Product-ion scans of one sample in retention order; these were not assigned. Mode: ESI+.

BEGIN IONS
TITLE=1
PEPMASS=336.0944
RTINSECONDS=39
134.0305 2
174.0293 12
180.0399 2
185.0214 2
336.0945 100
END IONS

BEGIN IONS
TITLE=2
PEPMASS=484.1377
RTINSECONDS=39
174.0295 36
175.0317 6
200.9849 5
218.9941 4
237.0115 7
304.0645 40
305.0612 5
332.0647 9
466.1306 5
484.1380 100
END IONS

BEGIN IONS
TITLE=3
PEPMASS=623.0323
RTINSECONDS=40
331.9431 12
393.9627 21
413.9700 14
415.9662 12
455.9815 19
475.9893 21
477.9855 32
540.0037 91
558.0154 31
623.0317 100
END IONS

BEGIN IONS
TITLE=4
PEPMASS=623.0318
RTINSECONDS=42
331.9431 9
393.9624 23
413.9698 14
415.9661 13
455.9829 19
475.9896 24
477.9854 36
540.0034 89
558.0145 28
623.0322 100
END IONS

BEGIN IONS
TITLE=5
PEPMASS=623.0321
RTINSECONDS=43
331.9426 11
393.9625 21
413.9714 13
415.9660 11
455.9827 19
475.9906 20
477.9849 34
540.0039 84
558.0150 27
623.0319 100
END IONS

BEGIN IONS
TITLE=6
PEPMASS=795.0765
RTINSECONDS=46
174.0293 79
175.0327 10
406.0113 3
622.0361 3
644.0111 100
645.0131 15
646.0161 2
706.0061 2
729.9349 2
END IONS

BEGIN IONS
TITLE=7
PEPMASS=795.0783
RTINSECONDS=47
174.0284 83
175.0323 10
192.0440 2
622.0280 3
644.0109 100
645.0132 20
729.9365 2
END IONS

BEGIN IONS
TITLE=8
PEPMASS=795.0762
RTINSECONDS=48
174.0294 67
175.0340 5
622.0103 2
644.0099 100
645.0187 14
646.0091 2
729.9490 2
END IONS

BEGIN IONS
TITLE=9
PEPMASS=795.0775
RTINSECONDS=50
171.0417 6
174.0299 79
175.0344 26
176.9833 6
336.0941 12
622.0283 11
644.0096 100
645.0135 19
705.9904 7
END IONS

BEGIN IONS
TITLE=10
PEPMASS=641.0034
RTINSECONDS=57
602.0193 100
603.0254 28
641.0067 15
END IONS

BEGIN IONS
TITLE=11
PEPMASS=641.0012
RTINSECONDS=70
602.0210 100
603.0264 19
END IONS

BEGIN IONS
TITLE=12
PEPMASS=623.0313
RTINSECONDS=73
331.9427 13
393.9629 21
413.9693 14
415.9660 12
455.9824 20
475.9902 23
477.9846 33
540.0038 94
558.0142 32
623.0315 100
END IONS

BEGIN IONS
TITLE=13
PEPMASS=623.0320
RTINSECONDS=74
331.9434 10
393.9623 20
413.9716 12
415.9667 12
455.9826 19
475.9890 19
477.9852 35
540.0035 89
558.0151 27
623.0316 100
END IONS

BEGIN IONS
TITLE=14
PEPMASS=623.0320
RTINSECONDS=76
331.9420 12
393.9627 20
413.9695 14
415.9650 13
455.9826 18
475.9891 20
477.9850 36
540.0039 98
558.0146 30
623.0309 100
END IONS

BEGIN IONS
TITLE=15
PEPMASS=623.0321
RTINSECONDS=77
331.9427 12
393.9630 20
413.9700 11
415.9657 14
455.9826 19
475.9892 20
477.9850 38
540.0036 89
558.0151 26
623.0314 100
END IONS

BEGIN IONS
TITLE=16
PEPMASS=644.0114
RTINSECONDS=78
274.7891 5
602.0219 23
603.0364 6
644.0082 100
END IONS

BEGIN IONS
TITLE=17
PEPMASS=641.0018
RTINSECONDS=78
602.0231 100
END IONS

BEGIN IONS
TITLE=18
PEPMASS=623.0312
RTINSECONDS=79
331.9431 10
393.9633 18
413.9711 12
415.9658 12
455.9823 16
475.9894 18
477.9849 32
540.0036 86
558.0137 28
623.0316 100
END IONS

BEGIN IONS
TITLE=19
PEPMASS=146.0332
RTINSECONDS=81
77.0023 3
91.0195 18
104.0181 5
117.0279 18
118.0333 6
128.0197 6
146.0332 100
END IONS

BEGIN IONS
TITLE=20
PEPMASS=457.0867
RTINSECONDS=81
105.0012 29
192.0108 35
210.0237 47
217.9914 33
228.0359 40
236.0068 46
254.0182 100
272.0277 31
397.0633 33
415.0743 44
END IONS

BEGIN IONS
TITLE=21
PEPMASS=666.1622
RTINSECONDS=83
236.0055 16
254.0186 33
351.0946 16
365.0714 23
383.0847 31
397.0641 56
415.0750 100
416.0768 24
427.0760 28
445.0869 18
END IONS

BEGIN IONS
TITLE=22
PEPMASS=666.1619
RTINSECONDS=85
254.0184 29
365.0713 22
383.0869 16
397.0629 41
398.0674 16
415.0734 100
416.0817 21
427.0735 27
445.0867 20
622.0281 29
END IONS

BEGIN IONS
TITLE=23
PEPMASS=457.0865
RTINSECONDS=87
192.0124 41
204.0121 23
210.0235 36
217.9934 24
222.0246 35
228.0373 34
236.0107 37
240.0369 39
254.0182 100
415.0733 30
END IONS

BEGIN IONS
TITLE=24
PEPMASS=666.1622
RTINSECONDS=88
254.0172 34
365.0695 21
369.1039 17
383.0816 20
397.0636 49
415.0742 100
416.0775 23
427.0748 24
445.0864 14
622.0311 18
END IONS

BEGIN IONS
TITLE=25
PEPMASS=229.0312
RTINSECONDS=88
105.0011 100
173.9983 39
192.0118 60
196.0065 12
204.0120 19
210.0230 54
213.0231 12
214.0219 10
217.9935 19
222.0246 25
END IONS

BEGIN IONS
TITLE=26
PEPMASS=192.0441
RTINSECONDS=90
89.0030 7
91.0203 2
116.0185 33
117.0222 3
134.0317 3
135.0149 2
144.0177 40
145.0230 5
162.0303 100
163.0323 10
END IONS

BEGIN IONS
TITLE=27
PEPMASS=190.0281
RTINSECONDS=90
89.0035 9
116.0189 32
117.0231 2
134.0318 2
144.0175 41
145.0193 3
162.0300 100
163.0333 8
END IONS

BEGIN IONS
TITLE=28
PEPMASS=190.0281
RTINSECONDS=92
89.0035 11
116.0187 34
117.0220 3
134.0316 1
144.0173 41
145.0206 3
162.0300 100
163.0338 9
190.0262 2
END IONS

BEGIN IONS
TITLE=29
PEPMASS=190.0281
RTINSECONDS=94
89.0033 7
90.0068 1
116.0188 33
117.0216 2
134.0323 1
144.0174 36
145.0206 3
162.0303 100
163.0340 8
190.0284 1
END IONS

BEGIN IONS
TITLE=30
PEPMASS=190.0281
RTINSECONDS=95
89.0035 10
116.0189 27
117.0025 1
117.0222 2
134.0324 1
144.0172 41
145.0200 3
162.0300 100
163.0332 10
190.0276 1
END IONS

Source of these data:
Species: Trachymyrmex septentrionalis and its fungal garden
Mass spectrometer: impact HD
Study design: Extracts of Trachymyrmex septentrionalis fungus gardens were collected on sampling trips in New Jersey (2017) and North Carolina (2019) and profiled by LC-MS/MS. The design is observational, comparing sampling region and garden chamber, with blanks, QC and standards included.
Latitude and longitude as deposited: 34.92 N, 79.35 W
Extract: dichloromethane:methanol 2:1
Material: fungus garden
Chamber: bottom
Study: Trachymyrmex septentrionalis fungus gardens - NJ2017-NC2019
